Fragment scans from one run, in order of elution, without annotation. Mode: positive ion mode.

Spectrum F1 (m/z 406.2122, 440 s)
212.1183 11
220.1077 19
238.1551 32
304.1654 47
304.2003 7
306.1899 8
322.1781 58
322.2122 100
323.9442 8
388.2611 19
395.0088 6

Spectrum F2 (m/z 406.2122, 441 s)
97.0889 3
304.1611 65
305.1794 3
306.2645 2
322.2692 52
323.3428 3
332.3488 5
346.2159 6
346.9962 3
348.3007 5
355.4397 6
356.3739 2
357.3801 3
365.0673 4
371.2516 4
378.4391 12
388.2928 66
389.1925 100
389.8198 4

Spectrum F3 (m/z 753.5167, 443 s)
376.3186 60
377.3224 100
378.3208 63

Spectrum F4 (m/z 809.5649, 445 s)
409.3170 83
416.1238 14
421.0613 9
423.4523 11
433.3603 9
434.3561 100
461.7151 12
503.4403 9
522.4382 9
548.3785 9
577.2651 22
588.5219 8
652.7551 16
669.4669 7
687.3844 12
694.3741 18
724.5762 26
725.5215 11
754.0847 10
773.6024 19
774.7253 18
791.2447 33

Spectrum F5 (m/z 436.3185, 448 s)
351.2003 2
376.3494 40
377.3369 100
378.4531 12
390.3689 2
391.3846 11
404.3975 4
418.4680 11
419.3501 6

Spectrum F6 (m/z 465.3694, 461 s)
193.0494 3
247.0326 3
250.1324 5
293.1215 3
335.3952 5
353.3049 5
376.2978 32
377.3646 28
378.3336 100
380.2952 4
381.2916 4
388.3993 5
389.4589 5
391.3896 3
402.3638 28
405.2663 14
407.2538 6
408.1835 4
420.3714 35
421.0902 4
447.2281 26
448.3273 9

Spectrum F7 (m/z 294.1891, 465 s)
110.1320 2
126.1284 3
132.9938 2
177.1547 2
196.1362 2
209.1009 100
210.1485 75
211.2295 8
219.1438 4
220.1863 8
224.2667 2
233.1976 3
235.2252 4
238.1910 2
240.2337 2
257.9997 4
262.1234 4
265.2558 2
266.2246 4
275.2062 23
276.2145 32
277.2395 19

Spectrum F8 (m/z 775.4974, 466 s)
398.2416 58
399.2450 100
400.2479 54

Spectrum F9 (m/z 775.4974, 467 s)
398.2656 60
399.2802 100
400.2670 58

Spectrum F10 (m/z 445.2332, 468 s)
179.1336 3
197.1418 2
253.1814 2
254.9590 2
271.2643 2
297.2973 7
311.2419 9
313.2241 3
341.3088 5
343.3639 4
360.3637 2
371.4387 7
376.4126 5
377.4522 8
385.4607 4
387.3091 4
398.4844 2
400.2464 3
413.4638 3
427.1720 12
428.4947 13
429.2412 100

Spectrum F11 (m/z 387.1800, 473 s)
97.0132 4
104.9925 100
118.9824 8
126.9580 16
136.9999 4
145.0433 4
197.1216 3
203.0914 4
233.0967 6
245.1541 5
263.1495 21
265.1755 11
281.0917 45
327.2043 4
329.3277 2
355.2133 3
369.1402 10

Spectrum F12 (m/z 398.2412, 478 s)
123.0429 11
149.0212 9
165.1564 9
189.1369 9
226.1938 8
252.1967 7
278.2648 7
295.1828 9
335.2871 12
337.3752 26
338.2942 9
340.1690 16
340.9492 8
352.3520 7
353.2323 7
354.2142 9
363.2106 9
366.2848 7
379.3317 8
380.2160 100
381.3210 71
382.0792 8

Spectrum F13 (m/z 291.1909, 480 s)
126.0934 6
149.0255 27
163.2014 6
167.1389 7
175.1781 5
187.2185 4
189.0828 19
195.2405 5
208.1378 7
209.1415 88
217.2670 14
218.1370 16
219.1632 4
231.1459 14
233.2292 11
245.0880 24
247.2944 10
249.2760 5
255.2142 11
263.2718 30
273.1940 100
274.2739 31

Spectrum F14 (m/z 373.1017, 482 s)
156.0453 8
169.0762 9
207.0888 9
240.2614 10
247.0286 8
253.1709 11
255.2238 15
270.3404 14
271.1039 29
282.8837 9
288.2143 8
299.3026 8
310.3090 34
313.2439 62
315.2247 15
317.0739 68
328.3156 28
338.1863 13
339.1828 14
355.2957 92
356.2415 100
357.1403 65

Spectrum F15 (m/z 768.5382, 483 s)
376.3257 49
393.3688 100
570.2666 4
731.2888 8
748.1982 5
749.6283 4
751.0779 18
751.7167 84

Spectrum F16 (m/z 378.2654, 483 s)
209.1387 7
210.1738 8
276.2238 3
293.2650 39
294.2381 100
295.2069 10
302.2564 14
303.2729 52
304.2807 5
359.3181 84
360.3215 10

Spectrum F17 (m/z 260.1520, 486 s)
128.0780 16
137.0991 11
154.0698 7
171.1102 7
176.1989 26
177.1540 12
182.1980 8
185.2104 6
203.1199 55
204.1472 46
214.0510 11
215.1044 15
217.0663 100
218.2017 75
222.0363 6
225.2636 8
231.2697 7
232.2694 11
241.2856 11
242.2543 18
243.2162 42
245.1370 49

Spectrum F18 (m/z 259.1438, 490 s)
137.1179 9
139.0399 2
149.0749 6
175.1200 3
185.0858 3
189.0461 4
201.1238 3
202.2133 2
203.1322 37
213.1628 3
215.2725 9
216.2231 3
217.0933 100
217.8806 2
231.2159 13
241.2505 9
242.1253 3
245.1261 2

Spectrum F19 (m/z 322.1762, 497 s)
126.0970 4
147.1185 4
164.0801 5
233.2297 5
238.2636 6
248.2041 6
259.0434 13
262.2435 8
264.1913 7
266.2412 100
268.2829 4
272.2764 4
276.1751 11
277.2927 13
280.1283 6
286.2640 7
291.1972 4
292.2928 11
294.2507 5
303.3634 13
304.3338 54
305.2674 26

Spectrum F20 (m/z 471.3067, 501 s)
102.0758 8
184.1887 8
253.2319 2
302.2592 8
331.2332 16
371.2939 100
372.3661 6
385.4601 3
411.2951 5
412.4483 3
413.4304 3
415.3716 5
424.4136 23
425.3683 4
426.3548 10
452.8662 5
453.5233 13
454.4450 5

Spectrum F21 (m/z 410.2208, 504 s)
123.0793 6
243.0482 6
281.1454 6
293.1620 10
297.2473 6
308.2032 17
309.1328 100
310.2917 5
326.2971 23
327.1644 27
336.1477 37
347.2378 7
350.3750 11
364.2394 8
374.3431 14
375.3346 6
378.2698 6
382.3772 7
391.4560 17
392.2642 89
393.2669 63
395.3010 8

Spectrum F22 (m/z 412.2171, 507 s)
113.0519 8
206.2624 8
255.1746 10
295.2668 9
310.3436 11
311.2052 20
326.3451 10
327.2070 12
328.2597 18
329.2836 12
330.3108 10
337.3056 10
338.3851 27
349.2661 28
351.2453 18
354.2948 19
367.4003 36
376.4143 10
377.3953 8
393.3996 51
394.3189 100
395.3715 81

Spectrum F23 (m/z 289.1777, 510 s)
88.1059 19
106.0344 55
107.0797 8
123.0601 5
125.1074 5
149.1007 9
153.1077 6
167.1085 6
189.1400 7
201.0004 14
205.2086 6
217.1231 6
229.1657 22
231.2428 19
233.2325 13
243.3090 20
245.3007 6
247.1059 13
253.2633 7
261.3246 28
271.1760 100
272.2484 10

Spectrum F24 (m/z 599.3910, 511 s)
159.0599 2
184.1031 5
202.0067 2
216.0393 51
298.1259 100
302.1884 17
345.3780 3
383.2375 5
385.2292 93
386.2345 2
410.3279 9
416.3092 42
467.3832 60
512.4731 4
525.3237 3
538.3779 4
539.3033 2
541.2318 3
564.3126 6
567.3116 2
581.2175 3
582.2797 7

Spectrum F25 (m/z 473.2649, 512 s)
105.0695 7
112.9806 6
123.1180 9
131.9940 6
135.9928 5
144.0682 6
155.8258 6
162.0780 8
187.9669 7
202.1076 7
268.2813 6
325.2216 15
331.1861 16
332.1879 26
365.1758 6
371.1617 6
371.2178 39
372.2211 100
373.2224 15
405.7068 9
425.3076 14
459.5266 6

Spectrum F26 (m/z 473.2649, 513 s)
104.9326 16
283.1973 18
303.3240 23
331.3632 22
332.3185 17
353.3966 32
357.3115 39
361.3261 17
371.1892 34
372.3562 100
374.4395 23
376.2532 17
388.0793 17
413.2389 38
415.3120 58
425.4716 36
428.3104 55
440.4651 17
441.4069 25
445.4661 17
455.2400 98
456.2575 60

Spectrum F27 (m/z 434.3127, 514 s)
103.0309 6
137.9106 6
202.1090 10
221.9786 8
249.1596 27
333.1354 19
350.2438 82
376.2598 100
389.1962 14
416.1662 13
416.2902 99
434.3145 45

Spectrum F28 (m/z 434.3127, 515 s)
322.1719 2
323.0097 3
334.8391 11
355.3588 2
374.3822 3
376.3968 33
383.4294 2
384.8495 5
388.3893 3
389.3213 30
399.3771 4
402.3847 2
416.3760 100
417.3803 5
425.4153 3

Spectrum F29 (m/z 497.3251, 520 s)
151.1091 6
249.2332 7
265.1241 10
293.1282 6
297.2708 12
299.2198 9
315.2005 9
324.1686 6
363.3815 11
397.4649 7
410.3680 47
413.0622 6
415.3701 7
435.0446 6
437.3940 31
439.3788 14
441.3315 10
452.4108 17
465.4056 9
479.3682 39
480.4846 100
488.2314 7

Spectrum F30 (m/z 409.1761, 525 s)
123.0922 10
237.1859 7
255.0952 7
273.3354 7
307.2933 20
308.2211 8
309.3441 9
311.2376 6
326.2362 8
327.1835 15
335.3470 7
336.2455 10
349.2244 14
351.2328 14
363.3708 10
364.3427 28
373.3632 12
381.2306 7
390.2753 27
391.4292 100
392.2882 83
394.3689 29

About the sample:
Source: Homo sapiens
Mass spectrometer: LTQ Orbitrap Velos
Sample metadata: treatment: mock infection (no virus); method: lipidomics LC-MS/MS, positive mode, HSS T3, LTQ Orbitrap Velos; time: 48 h; material: primary lung fibroblasts
Data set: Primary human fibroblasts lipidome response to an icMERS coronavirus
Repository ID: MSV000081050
